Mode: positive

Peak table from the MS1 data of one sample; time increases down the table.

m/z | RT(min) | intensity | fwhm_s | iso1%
108.968 | 0.10 | 9.1e0 | 8 | -
450.780 | 0.10 | 6.1e0 | 10 | -
178.995 | 0.12 | 9.1e0 | 8 | -
102.509 | 0.12 | 4.1e0 | 8 | -
304.856 | 0.14 | 1.5e1 | 6 | -
133.979 | 0.14 | 1.3e1 | 10 | -
128.957 | 0.15 | 1.9e1 | 8 | -
117.936 | 0.15 | 9.0e0 | 6 | -
195.998 | 0.15 | 4.1e0 | 6 | -
326.863 | 0.17 | 5.1e0 | 10 | -
179.069 | 0.17 | 5.1e0 | 14 | -
105.965 | 0.19 | 4.1e0 | 10 | -
113.968 | 0.22 | 1.4e1 | 21 | -
155.975 | 0.24 | 1.0e1 | 8 | -
185.991 | 0.25 | 1.4e1 | 11 | -
102.971 | 0.25 | 4.5e0 | 15 | -
297.084 | 0.27 | 2.3e1 | 9 | -
137.963 | 0.27 | 2.2e1 | 8 | -
163.966 | 0.27 | 7.1e0 | 13 | -
144.964 | 0.29 | 1.8e1 | 12 | -
299.859 | 0.29 | 6.1e0 | 12 | -
156.971 | 0.31 | 1.1e1 | 11 | -
383.843 | 0.31 | 8.1e0 | 5 | -
102.953 | 0.31 | 7.7e0 | 9 | -
438.741 | 0.31 | 4.4e0 | 9 | -
178.995 | 0.32 | 9.1e0 | 15 | -
137.967 | 0.34 | 2.3e1 | 7 | -
125.971 | 0.34 | 1.9e1 | 9 | -
110.979 | 0.34 | 1.0e1 | 9 | -
449.765 | 0.34 | 5.1e0 | 4 | -
182.968 | 0.36 | 2.2e1 | 12 | -
159.968 | 0.36 | 1.0e1 | 5 | -
221.086 | 0.36 | 6.1e0 | 9 | -
295.883 | 0.39 | 6.8e0 | 8 | -
195.916 | 0.39 | 6.1e0 | 15 | -
103.969 | 0.41 | 1.3e1 | 6 | -
286.852 | 0.41 | 6.1e0 | 9 | -
128.952 | 0.44 | 2.0e1 | 10 | -
495.783 | 0.44 | 4.2e0 | 7 | -
103.965 | 0.46 | 1.5e1 | 8 | -
124.962 | 0.46 | 8.1e0 | 8 | -
112.958 | 0.46 | 6.1e0 | 8 | -
125.968 | 0.48 | 2.2e1 | 13 | -
306.900 | 0.48 | 1.4e1 | 6 | -
403.732 | 0.48 | 4.1e0 | 4 | -
100.963 | 0.49 | 1.5e1 | 17 | -
119.958 | 0.49 | 4.1e0 | 6 | -
130.973 | 0.51 | 1.8e1 | 11 | -
386.848 | 0.51 | 8.1e0 | 12 | -
128.029 | 0.51 | 6.1e0 | 6 | -
137.969 | 0.53 | 2.3e1 | 11 | -
259.856 | 0.53 | 1.2e1 | 11 | -
159.965 | 0.53 | 6.1e0 | 12 | -
101.509 | 0.53 | 5.1e0 | 9 | -
281.060 | 0.54 | 2.6e1 | 14 | -
137.964 | 0.54 | 1.8e1 | 11 | -
161.969 | 0.54 | 1.7e1 | 9 | -
265.871 | 0.54 | 9.1e0 | 10 | -
158.005 | 0.54 | 4.1e0 | 6 | -
330.860 | 0.56 | 8.1e0 | 5 | -
379.841 | 0.56 | 4.1e0 | 7 | -
147.953 | 0.58 | 2.4e1 | 9 | -
140.953 | 0.58 | 2.2e1 | 11 | -
108.965 | 0.58 | 1.1e1 | 15 | -
188.983 | 0.60 | 9.1e0 | 15 | -
298.861 | 0.66 | 1.3e1 | 9 | -
112.116 | 0.71 | 3.1e1 | 3 | -
149.958 | 0.73 | 2.3e1 | 6 | -
157.017 | 0.94 | 2.7e1 | 8 | -
834.111 | 1.00 | 2.9e1 | 7 | -
701.048 | 1.04 | 2.8e1 | 8 | -
626.005 | 1.04 | 1.7e1 | 9 | -
276.005 | 1.05 | 2.7e1 | 11 | -
721.040 | 1.05 | 1.9e1 | 12 | -
322.969 | 1.07 | 2.9e1 | 6 | -
382.997 | 1.07 | 1.9e1 | 10 | -
327.975 | 1.09 | 2.9e1 | 6 | -
338.970 | 1.09 | 1.6e1 | 6 | -
387.992 | 1.11 | 2.3e1 | 8 | -
317.973 | 1.12 | 3.0e1 | 8 | -
632.001 | 1.12 | 2.8e1 | 11 | -
169.980 | 1.12 | 2.0e1 | 8 | -
732.057 | 1.12 | 1.5e1 | 8 | -
341.009 | 1.12 | 1.3e1 | 9 | -
429.026 | 1.12 | 1.2e1 | 7 | -
389.006 | 1.12 | 1.1e1 | 11 | -
971.996 | 1.14 | 2.7e1 | 6 | -
686.038 | 1.14 | 2.1e1 | 9 | -
387.020 | 1.14 | 1.8e1 | 5 | -
466.978 | 1.16 | 1.8e1 | 7 | -
236.962 | 1.17 | 3.0e1 | 15 | -
591.965 | 1.17 | 2.1e1 | 6 | -
934.040 | 1.17 | 2.0e1 | 5 | -
294.966 | 1.17 | 1.7e1 | 7 | -
127.039 | 1.17 | 1.6e1 | 13 | -
453.021 | 1.17 | 1.4e1 | 9 | -
514.986 | 1.19 | 1.4e1 | 7 | -
308.990 | 1.19 | 1.2e1 | 8 | -
701.036 | 1.21 | 3.1e1 | 13 | -
145.052 | 1.21 | 2.6e1 | 24 | -
